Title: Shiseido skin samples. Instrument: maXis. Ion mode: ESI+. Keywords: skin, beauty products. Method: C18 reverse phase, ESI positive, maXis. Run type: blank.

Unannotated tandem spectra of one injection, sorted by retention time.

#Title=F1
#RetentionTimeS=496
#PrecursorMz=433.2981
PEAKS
1) 251.0467 / 100
2) 197.0120 / 88
3) 228.9997 / 79
4) 179.0028 / 66
5) 248.9928 / 56
6) 230.0010 / 54
7) 198.9892 / 54
8) 213.0127 / 54
9) 311.2888 / 45
10) 267.0875 / 44

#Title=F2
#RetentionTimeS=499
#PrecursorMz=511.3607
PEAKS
1) 511.3602 / 100
2) 80.9437 / 8
3) 266.9941 / 8
4) 397.3058 / 8
5) 172.9752 / 6
6) 509.3851 / 6
7) 360.7892 / 5
8) 329.1594 / 5
9) 369.2704 / 5
10) 485.3316 / 5

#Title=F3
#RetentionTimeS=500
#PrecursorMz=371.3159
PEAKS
1) 147.0646 / 100
2) 129.0529 / 37
3) 355.0639 / 36
4) 111.0424 / 20
5) 356.0948 / 17
6) 188.1068 / 17
7) 129.0907 / 16
8) 101.0618 / 15
9) 241.1790 / 14
10) 195.9386 / 12

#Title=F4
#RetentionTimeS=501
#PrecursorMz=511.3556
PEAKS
1) 511.3564 / 100
2) 466.9224 / 15
3) 89.0592 / 15
4) 251.1895 / 14
5) 124.0817 / 14
6) 508.9645 / 11
7) 490.7747 / 10
8) 447.8015 / 10
9) 269.1490 / 10
10) 501.8741 / 10

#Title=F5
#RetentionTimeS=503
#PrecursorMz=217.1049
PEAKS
1) 217.1044 / 100
2) 200.9236 / 16
3) 162.1389 / 7
4) 148.9365 / 7
5) 96.0822 / 6

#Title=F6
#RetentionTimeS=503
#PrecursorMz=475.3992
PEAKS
1) 475.3993 / 100
2) 171.0156 / 38
3) 223.1155 / 17
4) 473.2899 / 12
5) 153.0057 / 12
6) 239.1176 / 11
7) 155.0207 / 10
8) 391.3104 / 10
9) 137.0092 / 7
10) 473.3473 / 6

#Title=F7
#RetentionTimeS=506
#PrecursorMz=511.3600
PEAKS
1) 511.3541 / 100
2) 509.3535 / 24
3) 414.8193 / 21
4) 185.1185 / 20
5) 99.0796 / 16
6) 270.9898 / 15
7) 292.9409 / 13
8) 419.2791 / 12
9) 153.1640 / 10
10) 491.3463 / 10

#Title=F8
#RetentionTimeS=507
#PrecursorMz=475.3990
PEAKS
1) 475.3976 / 100
2) 171.0138 / 20
3) 473.2841 / 10
4) 239.1109 / 10
5) 155.0178 / 8
6) 392.3033 / 8
7) 473.3922 / 8
8) 173.0108 / 7
9) 121.0185 / 6
10) 153.0020 / 4

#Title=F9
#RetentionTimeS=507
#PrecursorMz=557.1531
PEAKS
1) 557.1530 / 100
2) 101.0738 / 17
3) 555.3869 / 17
4) 555.4789 / 12
5) 536.7806 / 12
6) 543.1127 / 11
7) 375.0556 / 10
8) 400.8392 / 10
9) 283.0424 / 9
10) 359.0563 / 9

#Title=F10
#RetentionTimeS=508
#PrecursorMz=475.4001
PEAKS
1) 475.3983 / 100
2) 171.0158 / 38
3) 223.1159 / 26
4) 473.2935 / 23
5) 239.1167 / 15
6) 137.0087 / 15
7) 240.1117 / 11
8) 153.0010 / 10
9) 473.4052 / 9
10) 391.2946 / 7

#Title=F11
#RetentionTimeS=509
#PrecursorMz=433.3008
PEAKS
1) 433.2972 / 100
2) 226.9502 / 28
3) 228.9945 / 28
4) 431.3218 / 25
5) 368.8691 / 22
6) 300.8819 / 20
7) 197.0075 / 17
8) 155.0008 / 17
9) 267.0942 / 16
10) 368.8972 / 13

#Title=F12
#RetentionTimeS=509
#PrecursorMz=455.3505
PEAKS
1) 455.3482 / 100
2) 453.3285 / 14
3) 186.0566 / 9
4) 273.1245 / 8
5) 413.2624 / 7
6) 395.2825 / 6
7) 295.1309 / 6
8) 169.0516 / 6
9) 392.8544 / 6
10) 383.3672 / 5

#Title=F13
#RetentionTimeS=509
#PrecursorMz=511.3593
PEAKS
1) 511.3581 / 100
2) 509.3429 / 29
3) 407.4427 / 19
4) 508.3365 / 17
5) 155.0148 / 16
6) 417.2519 / 14
7) 223.9307 / 14
8) 193.1930 / 14
9) 337.1025 / 13
10) 493.4257 / 12

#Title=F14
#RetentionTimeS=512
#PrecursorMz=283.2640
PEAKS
1) 283.2620 / 100
2) 129.0932 / 9
3) 216.9226 / 8

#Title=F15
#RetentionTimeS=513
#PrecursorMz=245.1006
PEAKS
1) 245.0994 / 100
2) 142.9807 / 7
3) 124.0873 / 6
4) 218.1326 / 5
5) 191.0502 / 4
6) 200.0869 / 2

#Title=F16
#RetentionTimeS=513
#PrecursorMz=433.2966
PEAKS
1) 433.2971 / 100
2) 229.0024 / 31
3) 194.9990 / 29
4) 213.0048 / 25
5) 196.9715 / 22
6) 231.0055 / 21
7) 232.9997 / 20
8) 230.0195 / 17
9) 198.9853 / 16
10) 292.2593 / 15

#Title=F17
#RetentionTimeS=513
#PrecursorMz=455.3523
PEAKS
1) 455.3535 / 100
2) 282.2824 / 12
3) 437.3113 / 8
4) 322.8644 / 8
5) 408.8862 / 7
6) 437.7936 / 7
7) 435.2932 / 6
8) 223.0593 / 6
9) 344.8493 / 5
10) 409.2804 / 5

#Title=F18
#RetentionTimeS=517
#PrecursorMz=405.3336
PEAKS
1) 405.3329 / 100
2) 167.0560 / 11
3) 403.4215 / 10
4) 169.0362 / 9
5) 340.8629 / 9
6) 402.9088 / 9
7) 403.2242 / 8
8) 236.1340 / 7
9) 338.8626 / 7
10) 387.4011 / 7

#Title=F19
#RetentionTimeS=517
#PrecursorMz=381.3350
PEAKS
1) 381.3342 / 100
2) 379.2604 / 13
3) 118.0737 / 12
4) 93.0731 / 11
5) 339.1221 / 11
6) 117.0910 / 10
7) 116.0697 / 9
8) 285.2596 / 9
9) 305.2471 / 9
10) 152.0748 / 8

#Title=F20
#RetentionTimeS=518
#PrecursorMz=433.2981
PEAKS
1) 433.2971 / 100
2) 247.0152 / 82
3) 229.0026 / 71
4) 194.9935 / 44
5) 197.0106 / 41
6) 431.2609 / 27
7) 267.0860 / 25
8) 231.0191 / 25
9) 299.0880 / 23
10) 178.9984 / 22

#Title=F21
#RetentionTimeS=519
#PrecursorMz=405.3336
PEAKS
1) 405.3297 / 100
2) 171.0141 / 19
3) 403.3611 / 17
4) 320.8527 / 14
5) 193.0627 / 12
6) 197.1643 / 10
7) 378.0715 / 10
8) 163.0416 / 9
9) 150.0524 / 8
10) 199.0236 / 7

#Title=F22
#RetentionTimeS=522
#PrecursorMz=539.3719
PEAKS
1) 539.3694 / 100
2) 299.0602 / 39
3) 204.9704 / 23
4) 520.1716 / 19
5) 239.0949 / 18
6) 537.5578 / 17
7) 324.2717 / 16
8) 171.0150 / 15
9) 301.8941 / 15
10) 381.3387 / 14

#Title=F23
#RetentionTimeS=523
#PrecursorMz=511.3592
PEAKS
1) 511.3592 / 100
2) 509.2941 / 22
3) 276.2636 / 21
4) 227.1421 / 20
5) 257.1776 / 20
6) 455.3356 / 15
7) 509.4759 / 14
8) 407.2962 / 14
9) 433.2869 / 13
10) 509.3394 / 13

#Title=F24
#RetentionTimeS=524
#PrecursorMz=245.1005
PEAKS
1) 245.0997 / 100
2) 231.0950 / 10

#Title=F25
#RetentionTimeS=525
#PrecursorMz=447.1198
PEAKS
1) 359.0267 / 100
2) 429.0883 / 63
3) 360.0314 / 39
4) 430.0879 / 38
5) 361.0281 / 30
6) 431.0925 / 24
7) 447.1205 / 23
8) 362.0301 / 23
9) 167.0524 / 18
10) 137.0604 / 15

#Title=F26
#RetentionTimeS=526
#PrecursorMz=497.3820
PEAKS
1) 497.3794 / 100
2) 109.0782 / 10
3) 101.0736 / 10
4) 107.9676 / 9
5) 251.2073 / 9
6) 262.1369 / 7
7) 495.2967 / 7
8) 343.8573 / 7
9) 229.0367 / 7
10) 477.3963 / 7

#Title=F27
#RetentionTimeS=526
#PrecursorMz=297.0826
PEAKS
1) 285.1944 / 100
2) 282.0510 / 99
3) 265.0176 / 87
4) 90.9907 / 78
5) 266.0152 / 59
6) 207.0338 / 58
7) 184.8924 / 56
8) 283.8954 / 49
9) 285.0290 / 49
10) 183.1720 / 46

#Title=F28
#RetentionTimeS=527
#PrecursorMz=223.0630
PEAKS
1) 223.0657 / 100
2) 199.9829 / 28
3) 145.0630 / 20
4) 124.0371 / 17
5) 209.0143 / 13
6) 209.0321 / 12
7) 164.0721 / 8

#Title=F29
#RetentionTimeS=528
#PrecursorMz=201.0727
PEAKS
1) 201.0723 / 100
2) 143.9441 / 28
3) 161.0984 / 26
4) 177.9579 / 22
5) 174.0979 / 20
6) 158.9630 / 14
7) 153.9548 / 7
8) 166.1818 / 5

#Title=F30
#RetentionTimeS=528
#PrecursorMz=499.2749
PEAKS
1) 499.2749 / 100
2) 497.3794 / 15
3) 282.8705 / 3
4) 455.3282 / 2
5) 416.7940 / 2
6) 475.4024 / 2
7) 438.8334 / 2
8) 254.0620 / 2
9) 420.8223 / 2
10) 482.3976 / 2

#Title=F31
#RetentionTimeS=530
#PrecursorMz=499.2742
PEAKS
1) 499.2748 / 100
2) 497.3839 / 16
3) 455.3384 / 2
4) 340.8848 / 2
5) 436.8568 / 2
6) 432.8077 / 1
7) 305.3016 / 1
8) 175.0696 / 1
9) 239.1172 / 1
10) 463.4598 / 1

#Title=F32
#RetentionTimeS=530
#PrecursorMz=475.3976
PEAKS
1) 475.3966 / 100
2) 171.0154 / 28
3) 153.0013 / 19
4) 172.0136 / 14
5) 239.1122 / 13
6) 223.1143 / 12
7) 121.0143 / 12
8) 391.3105 / 8
9) 155.0210 / 7
10) 309.1067 / 6

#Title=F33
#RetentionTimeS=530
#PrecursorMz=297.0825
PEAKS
1) 281.0450 / 100
2) 266.9994 / 88
3) 265.0199 / 81
4) 282.0565 / 71
5) 283.0294 / 62
6) 207.0329 / 60
7) 248.9876 / 59
8) 284.0321 / 46
9) 239.0198 / 42
10) 275.1823 / 42

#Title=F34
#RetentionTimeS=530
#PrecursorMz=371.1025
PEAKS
1) 355.0690 / 100
2) 285.0108 / 67
3) 356.0683 / 52
4) 268.9778 / 39
5) 369.2990 / 30
6) 299.0669 / 26
7) 266.9922 / 25
8) 281.0562 / 24
9) 303.0126 / 24
10) 304.0278 / 19

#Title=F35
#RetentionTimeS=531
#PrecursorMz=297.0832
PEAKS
1) 283.0265 / 100
2) 267.0014 / 58
3) 248.9843 / 50
4) 268.9988 / 37
5) 284.0269 / 37
6) 281.0529 / 34
7) 267.9931 / 30
8) 265.0148 / 30
9) 295.3185 / 26
10) 285.0253 / 24

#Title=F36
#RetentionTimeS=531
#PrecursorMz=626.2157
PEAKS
1) 371.0987 / 100
2) 355.0680 / 43
3) 223.0641 / 41
4) 445.1193 / 35
5) 299.0603 / 28
6) 372.1008 / 23
7) 225.0425 / 23
8) 297.0812 / 19
9) 300.0586 / 17
10) 266.9958 / 15

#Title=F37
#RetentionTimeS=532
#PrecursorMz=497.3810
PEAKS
1) 497.3764 / 100
2) 477.4078 / 22
3) 494.5496 / 20
4) 327.1172 / 18
5) 135.1168 / 17
6) 495.3514 / 16
7) 495.3954 / 15
8) 365.1573 / 15
9) 254.0438 / 15
10) 283.2013 / 13

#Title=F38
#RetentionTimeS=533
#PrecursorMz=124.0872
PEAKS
1) 124.0875 / 100
2) 123.0905 / 23
3) 123.9634 / 7
4) 124.0346 / 4

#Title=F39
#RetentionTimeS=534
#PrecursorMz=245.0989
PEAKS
1) 245.1014 / 100
2) 107.9733 / 6
3) 203.1336 / 6
4) 158.9620 / 5
5) 131.0870 / 1

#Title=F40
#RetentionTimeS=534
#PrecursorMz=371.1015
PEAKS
1) 356.0708 / 100
2) 355.0696 / 96
3) 286.0008 / 36
4) 369.2983 / 31
5) 330.9470 / 29
6) 369.2623 / 26
7) 250.9669 / 23
8) 203.0666 / 22
9) 249.9805 / 21
10) 272.9623 / 21

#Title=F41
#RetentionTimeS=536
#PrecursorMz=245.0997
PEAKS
1) 245.0992 / 100
2) 124.0918 / 10
3) 188.0606 / 9
4) 173.9732 / 8
5) 201.0148 / 7
6) 227.1495 / 6
7) 229.0741 / 4
8) 148.0947 / 3
9) 227.8056 / 2

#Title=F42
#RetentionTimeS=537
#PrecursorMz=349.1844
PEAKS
1) 349.1830 / 100
2) 296.6855 / 13
3) 306.2302 / 12
4) 347.1959 / 12
5) 331.1427 / 10
6) 347.3082 / 10
7) 347.1582 / 7
8) 261.0502 / 6
9) 347.2324 / 6
10) 181.0340 / 4

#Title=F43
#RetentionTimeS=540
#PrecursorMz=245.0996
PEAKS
1) 245.0994 / 100
2) 124.0876 / 8
3) 186.0973 / 8
4) 175.9546 / 7

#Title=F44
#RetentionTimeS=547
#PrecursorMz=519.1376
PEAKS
1) 299.0592 / 100
2) 149.0460 / 42
3) 167.0539 / 42
4) 517.4531 / 33
5) 300.0582 / 27
6) 326.9570 / 26
7) 503.1057 / 26
8) 517.4140 / 24
9) 281.0559 / 22
10) 113.1331 / 21

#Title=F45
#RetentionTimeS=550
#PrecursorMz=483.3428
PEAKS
1) 483.3403 / 100
2) 300.8846 / 35
3) 444.1397 / 23
4) 355.0432 / 19
5) 302.8999 / 18
6) 215.1662 / 17
7) 440.1275 / 17
8) 372.1209 / 17
9) 329.1766 / 15
10) 250.9478 / 14

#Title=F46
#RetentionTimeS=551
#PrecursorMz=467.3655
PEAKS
1) 467.3620 / 100
2) 287.1779 / 32
3) 90.9759 / 23
4) 120.9731 / 22
5) 200.1489 / 15
6) 285.1642 / 15
7) 344.8285 / 15
8) 323.1394 / 14
9) 433.0900 / 14
10) 433.2967 / 13

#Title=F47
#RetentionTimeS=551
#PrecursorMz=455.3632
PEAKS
1) 455.3574 / 100
2) 453.3762 / 25
3) 412.2823 / 13
4) 201.1582 / 13
5) 376.8252 / 12
6) 187.0305 / 11
7) 396.3478 / 11
8) 438.0635 / 10
9) 400.0567 / 9
10) 227.0231 / 9

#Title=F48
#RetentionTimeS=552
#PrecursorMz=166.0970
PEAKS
1) 125.0827 / 100
2) 124.0855 / 93

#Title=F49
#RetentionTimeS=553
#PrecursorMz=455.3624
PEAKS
1) 455.3648 / 100
2) 273.1578 / 16
3) 409.8277 / 10
4) 217.1207 / 10
5) 414.9145 / 9
6) 171.0032 / 9
7) 386.3710 / 9
8) 396.3640 / 8
9) 438.4350 / 7
10) 453.3833 / 7

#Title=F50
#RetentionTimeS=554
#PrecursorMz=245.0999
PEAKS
1) 245.0986 / 100
2) 132.9674 / 11
3) 158.9836 / 10
4) 107.9636 / 7
5) 204.1067 / 5
6) 233.9861 / 2
7) 148.1882 / 2

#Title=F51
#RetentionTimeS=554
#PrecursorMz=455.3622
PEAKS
1) 455.3643 / 100
2) 104.9709 / 37
3) 287.1700 / 29
4) 362.8334 / 22
5) 453.3968 / 21
6) 434.7955 / 16
7) 148.0475 / 13
8) 223.0618 / 13
9) 320.1397 / 13
10) 273.9970 / 7

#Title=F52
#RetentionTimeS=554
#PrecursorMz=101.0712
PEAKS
1) 101.0718 / 100
2) 100.0763 / 10
3) 101.2958 / 6

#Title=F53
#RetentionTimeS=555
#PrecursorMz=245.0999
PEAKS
1) 245.1019 / 100
2) 124.0948 / 10

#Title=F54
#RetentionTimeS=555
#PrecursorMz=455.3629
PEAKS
1) 455.3630 / 100
2) 241.2199 / 6
3) 273.1815 / 5
4) 352.8527 / 5
5) 414.2788 / 5
6) 453.4320 / 4
7) 408.8326 / 4
8) 410.9738 / 4
9) 244.9674 / 3
10) 453.3659 / 3

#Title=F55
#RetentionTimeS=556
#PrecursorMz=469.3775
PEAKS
1) 469.3789 / 100
2) 467.3632 / 29
3) 287.1766 / 9
4) 104.9725 / 1
5) 288.1871 / 1

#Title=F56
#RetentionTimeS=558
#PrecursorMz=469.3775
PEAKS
1) 469.3781 / 100
2) 467.3623 / 20
3) 287.1749 / 9
4) 104.9710 / 2
5) 288.1778 / 2
6) 305.1790 / 1

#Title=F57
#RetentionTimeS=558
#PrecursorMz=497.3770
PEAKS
1) 455.3613 / 100
2) 475.3950 / 37
3) 494.5603 / 29
4) 495.5707 / 29
5) 450.0608 / 25
6) 455.5536 / 25
7) 457.3440 / 25
8) 233.1711 / 23
9) 494.9916 / 23
10) 461.4351 / 22

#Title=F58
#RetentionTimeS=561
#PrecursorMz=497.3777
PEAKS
1) 497.3749 / 100
2) 455.3593 / 44
3) 471.3088 / 19
4) 322.8618 / 19
5) 417.3696 / 19
6) 226.9525 / 18
7) 243.1729 / 17
8) 462.0325 / 16
9) 344.8258 / 15
10) 305.1537 / 14

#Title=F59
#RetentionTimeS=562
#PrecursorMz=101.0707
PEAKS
1) 101.0719 / 100
2) 101.1008 / 16
3) 99.7140 / 11

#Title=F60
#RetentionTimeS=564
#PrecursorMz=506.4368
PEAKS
1) 469.3827 / 100
2) 287.1746 / 55
3) 447.4076 / 27
4) 467.3537 / 25
5) 468.3671 / 24
6) 183.2129 / 16
7) 503.3541 / 13
8) 121.0056 / 13
9) 85.1009 / 13
10) 184.2104 / 11
